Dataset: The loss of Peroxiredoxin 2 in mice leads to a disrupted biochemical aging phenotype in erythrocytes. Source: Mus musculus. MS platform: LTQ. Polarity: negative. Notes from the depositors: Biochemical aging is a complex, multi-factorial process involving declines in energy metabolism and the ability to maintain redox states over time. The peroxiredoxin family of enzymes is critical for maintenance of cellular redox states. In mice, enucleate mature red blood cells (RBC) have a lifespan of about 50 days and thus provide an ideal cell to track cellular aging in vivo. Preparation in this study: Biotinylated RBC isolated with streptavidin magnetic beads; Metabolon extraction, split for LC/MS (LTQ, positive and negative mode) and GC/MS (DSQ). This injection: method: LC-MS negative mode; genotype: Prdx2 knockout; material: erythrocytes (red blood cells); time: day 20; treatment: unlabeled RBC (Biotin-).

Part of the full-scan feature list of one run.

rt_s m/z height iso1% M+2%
357 888.6 1.2e4 82 -
357 796.7 8.0e3 - -
357 442.1 5.4e3 - -
357 895.9 4.0e3 - -
357 349.3 3.4e3 - -
357 488.3 2.7e3 - -
357 701.7 2.6e3 - -
358 208.1 9.5e3 - -
358 901.4 5.3e3 - -
358 507.8 4.8e3 - -
358 899.0 3.0e3 - -
358 532.9 2.7e3 - -
358 250.3 1.3e4 - -
358 303.3 1.0e4 - -
358 174.1 8.3e3 - -
358 262.3 7.3e3 - -
358 374.4 6.1e3 - -
358 427.9 3.5e3 - -
358 466.5 2.5e3 - -
359 372.3 1.2e4 - -
359 848.2 1.2e4 - -
359 817.6 1.1e4 - -
359 386.6 8.4e3 - -
359 633.7 7.7e3 - -
359 566.6 6.4e3 - -
359 656.6 5.5e3 - -
359 854.3 5.0e3 - -
359 247.3 4.2e3 - -
359 466.9 4.1e3 - -
359 449.5 3.7e3 - -
359 490.7 3.6e3 - -
359 659.7 1.4e4 - -
359 719.6 1.3e4 - -
359 406.9 1.3e4 - -
359 111.2 7.1e3 - -
359 804.4 6.2e3 - -
359 371.3 5.3e3 - -
359 913.4 4.1e3 - -
359 724.5 3.5e3 - -
360 400.6 1.2e4 - -
360 866.1 1.1e4 - -
360 796.3 7.3e3 - -
360 375.2 5.7e3 - -
360 850.5 5.6e3 - -
360 289.1 4.6e3 - -
360 391.1 3.3e3 - -
360 847.3 1.6e4 - -
360 774.8 1.1e4 - -
360 667.6 1.0e4 - -
360 314.3 9.4e3 - -
360 776.0 9.1e3 - -
360 418.3 8.9e3 - -
360 908.0 8.7e3 - -
360 325.5 8.6e3 - -
360 355.4 8.2e3 - -
360 907.1 5.5e3 - -
360 216.3 4.6e3 - -
360 437.4 4.4e3 - -
360 451.4 4.3e3 - -
360 514.4 4.0e3 - -
360 642.3 3.7e3 - -
360 670.4 2.3e3 - -
360 395.5 1.2e4 - -
360 310.5 8.5e3 - -
360 721.3 6.9e3 - -
360 418.6 6.8e3 - -
360 655.0 6.8e3 - -
360 421.6 5.9e3 - -
360 383.5 5.0e3 - -
360 641.5 4.8e3 - -
360 385.2 4.4e3 - -
360 499.2 3.9e3 - -
360 687.9 3.7e3 - -
360 433.4 3.5e3 - -
360 920.5 3.0e3 - -
361 884.4 1.4e4 - -
361 762.7 1.2e4 - -
361 707.3 1.1e4 - -
361 512.3 7.9e3 - -
361 485.9 7.9e3 - -
361 443.0 7.3e3 - -
361 422.8 6.7e3 - -
361 704.7 6.5e3 - -
361 836.2 6.0e3 - -
361 366.4 5.9e3 - -
361 890.3 5.3e3 - -
361 687.1 4.8e3 - -
361 530.1 4.6e3 - -
361 611.9 4.2e3 - -
361 679.4 4.1e3 - -
361 324.4 3.8e3 - -
361 751.2 3.7e3 - -
361 553.1 2.7e3 - -
361 786.5 1.5e4 51 -
361 620.0 1.2e4 - -
361 694.9 1.1e4 - -
361 693.8 1.1e4 - -
361 357.2 1.0e4 - -
361 775.6 8.0e3 - -
361 415.8 7.3e3 - -
361 495.2 6.1e3 - -
361 911.1 6.0e3 - -
361 224.2 5.4e3 - -
361 749.5 5.2e3 - -
361 369.3 5.2e3 - -
361 702.8 3.9e3 - -
361 276.6 3.9e3 - -
361 416.6 3.8e3 - -
362 328.8 1.3e4 - -
362 136.1 1.1e4 - -
362 392.4 1.1e4 - -
362 315.3 8.7e3 - -
362 326.5 8.6e3 - -
362 691.7 7.1e3 - -
362 477.6 5.7e3 - -
362 676.7 5.4e3 - -
362 401.4 5.2e3 - -
362 640.1 4.7e3 - -
362 335.4 4.1e3 - -
362 584.3 3.6e3 - -
362 851.5 2.8e3 - -
362 339.2 1.4e4 - -
362 879.5 1.2e4 - -
362 363.4 1.2e4 - -
362 637.5 9.5e3 - -
362 423.3 9.0e3 - -
362 414.8 6.8e3 - -
362 708.4 6.7e3 - -
362 674.8 6.3e3 - -
362 682.6 5.7e3 - -
362 474.5 5.7e3 - -
362 273.5 5.4e3 - -
362 594.7 5.1e3 - -
362 430.4 3.5e3 - -
362 661.7 9.3e3 - -
362 438.5 6.2e3 - -
362 715.7 5.8e3 - -
362 689.3 5.4e3 - -
362 394.4 3.7e3 - -
362 816.4 2.7e3 - -
363 506.2 8.3e3 - -
363 902.7 7.9e3 - -
363 286.6 6.6e3 - -
363 653.8 5.9e3 - -
363 456.4 5.7e3 - -
363 829.6 5.7e3 - -
363 156.2 5.2e3 - -
363 258.3 5.0e3 - -
363 768.5 4.0e3 - -
363 658.5 3.9e3 - -
363 412.4 3.9e3 - -
363 859.4 1.4e4 - -
363 666.6 7.0e3 - -
363 275.1 5.3e3 - -
364 354.5 1.5e4 - -
364 776.9 1.3e4 - -
364 278.3 1.2e4 - -
364 855.4 7.8e3 - -
364 723.5 6.6e3 - -
364 840.4 5.0e3 - -
364 221.2 4.5e3 - -
364 393.5 4.5e3 - -
364 323.4 4.1e3 - -
364 451.5 4.1e3 - -
364 261.3 1.4e4 - -
364 667.1 1.1e4 - -
364 507.4 7.7e3 - -
364 421.4 5.6e3 - -
364 426.8 4.9e3 - -
364 376.4 4.1e3 - -
364 608.2 3.6e3 - -
364 337.3 2.8e3 - -
364 751.6 2.3e3 - -
364 257.3 9.9e3 - -
364 695.6 8.7e3 - -
364 464.4 7.8e3 - -
364 694.5 7.4e3 - -
364 100.3 6.5e3 - -
364 930.9 5.8e3 - -
365 396.3 1.2e4 - -
365 889.1 1.0e4 - -
365 611.2 8.1e3 - -
365 452.5 5.9e3 - -
365 867.5 5.2e3 - -
365 878.6 4.8e3 - -
365 422.4 4.1e3 - -
365 912.2 3.6e3 - -
365 453.3 3.4e3 - -
365 643.6 3.4e3 - -
365 396.9 1.5e4 - -
365 209.2 1.2e4 - -
365 328.5 1.0e4 - -
365 264.3 1.0e4 - -
365 858.2 8.4e3 - -
365 566.3 7.6e3 - -
365 896.2 6.1e3 - -
365 358.4 6.0e3 - -
365 850.2 5.3e3 - -
365 296.3 5.2e3 - -
365 627.4 4.0e3 - -
